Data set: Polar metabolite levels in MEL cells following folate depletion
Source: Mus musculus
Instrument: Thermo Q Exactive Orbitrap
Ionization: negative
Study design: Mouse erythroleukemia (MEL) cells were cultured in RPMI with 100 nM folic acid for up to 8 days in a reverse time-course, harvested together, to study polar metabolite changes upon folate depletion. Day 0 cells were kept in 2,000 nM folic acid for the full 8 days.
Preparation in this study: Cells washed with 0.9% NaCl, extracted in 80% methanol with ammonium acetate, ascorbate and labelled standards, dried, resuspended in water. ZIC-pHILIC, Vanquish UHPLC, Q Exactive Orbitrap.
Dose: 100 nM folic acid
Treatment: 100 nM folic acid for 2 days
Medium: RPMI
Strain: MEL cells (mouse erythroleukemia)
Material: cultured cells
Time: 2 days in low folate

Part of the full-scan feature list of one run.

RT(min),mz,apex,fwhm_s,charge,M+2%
0.94,189.079,1.3e5,6,-,-
0.94,122.036,1.1e5,6,-,-
0.94,200.095,1.1e5,9,-,-
0.94,172.063,1.0e5,6,-,-
0.94,187.063,1.0e5,9,-,-
0.94,144.057,9.0e4,13,-,-
0.94,138.068,9.0e4,9,-,-
0.94,174.955,8.4e4,6,-,-
0.94,184.063,8.2e4,10,-,-
0.94,124.052,8.0e4,9,-,-
0.94,146.073,8.0e4,6,-,-
0.94,201.078,7.3e4,7,-,-
0.94,212.094,6.7e4,7,-,-
0.94,183.068,6.6e4,4,-,-
0.94,135.057,6.1e4,10,-,-
0.94,160.063,6.0e4,9,-,-
0.94,108.057,5.5e4,7,-,-
0.94,242.105,5.5e4,12,-,-
0.94,125.900,5.4e4,30,-,-
0.94,164.083,5.1e4,15,-,-
0.94,152.047,3.6e4,7,-,-
0.94,169.052,3.4e4,21,-,-
0.94,224.094,3.3e4,19,-,-
1.12,96.978,4.1e5,31,-,-
1.14,232.925,1.9e5,7,-,-
1.19,175.063,6.9e4,6,-,-
1.22,121.052,1.5e5,4,-,-
1.22,145.052,1.2e5,6,-,-
1.22,148.052,1.1e5,7,-,-
1.22,136.052,1.1e5,6,-,-
1.22,160.063,3.9e4,9,-,-
1.29,94.978,7.8e4,25,-,-
1.39,122.968,6.2e5,19,-,-
1.39,116.929,5.2e5,53,-,-
1.39,96.978,4.0e5,7,-,-
1.54,125.901,7.7e4,36,-,-
1.56,106.041,3.6e5,7,-,-
1.56,109.041,2.2e5,7,-,-
1.56,163.063,1.7e5,4,-,-
1.56,145.052,1.7e5,6,-,-
1.56,159.068,1.3e5,4,-,-
1.56,157.052,1.2e5,6,-,-
1.56,175.063,9.8e4,4,-,-
1.56,150.068,9.6e4,6,-,-
1.56,122.036,7.5e4,4,-,-
1.59,817.509,4.3e5,7,1,-
1.59,388.787,2.4e5,9,2,-
1.59,389.278,1.9e5,9,2,-
1.59,580.366,1.2e5,7,-,-
1.59,566.351,9.7e4,10,-,-
1.59,841.510,9.6e4,6,-,-
1.59,847.552,9.2e4,10,-,-
1.59,871.541,8.6e4,9,-,-
1.59,91.059,8.0e4,7,-,-
1.59,567.358,6.6e4,9,-,-
1.59,96.169,6.6e4,6,-,-
1.61,881.526,5.3e5,9,1,-
1.61,463.266,5.2e5,9,2,-
1.61,449.250,5.1e5,9,2,-
1.61,810.538,5.1e5,14,1,-
1.61,758.505,5.1e5,13,-,-
1.61,416.762,4.6e5,9,2,-
1.61,403.755,4.0e5,7,2,-
1.61,907.541,3.2e5,13,1,-
1.61,843.527,2.9e5,9,1,-
1.61,415.755,2.8e5,9,2,-
1.61,769.510,2.7e5,9,1,-
1.61,402.747,2.6e5,6,2,-
1.61,480.762,2.6e5,11,-,-
1.61,461.251,2.4e5,7,2,-
1.61,390.747,2.4e5,9,2,-
1.61,448.243,2.3e5,9,2,-
1.61,743.492,2.1e5,9,1,-
1.61,423.754,2.1e5,7,2,-
1.61,717.477,2.0e5,10,1,-
1.61,404.763,1.9e5,7,2,-
1.61,391.755,1.8e5,11,2,-
1.61,379.755,1.8e5,17,-,-
1.61,780.490,1.8e5,10,-,-
1.61,378.747,1.8e5,7,-,-
1.61,417.770,1.8e5,7,2,-
1.61,856.518,1.7e5,10,-,-
1.61,392.762,1.6e5,7,2,-
1.61,474.258,1.4e5,6,-,-
1.61,501.767,1.4e5,10,-,-
1.61,474.744,1.3e5,13,-,-
1.61,435.235,1.3e5,7,-,-
1.61,804.489,1.3e5,7,-,-
1.61,880.519,1.2e5,9,-,-
1.61,830.504,1.2e5,9,-,-
1.61,831.508,1.0e5,9,-,-
1.61,91.061,1.0e5,7,-,-
1.61,767.495,9.2e4,6,-,-
1.61,436.244,9.1e4,10,-,-
1.61,579.359,8.2e4,6,-,-
1.61,475.266,7.5e4,6,-,-
1.63,782.505,6.4e5,11,1,-
1.63,732.488,6.0e5,16,1,18
1.63,909.557,6.0e5,13,1,-
1.63,784.520,5.5e5,11,1,-
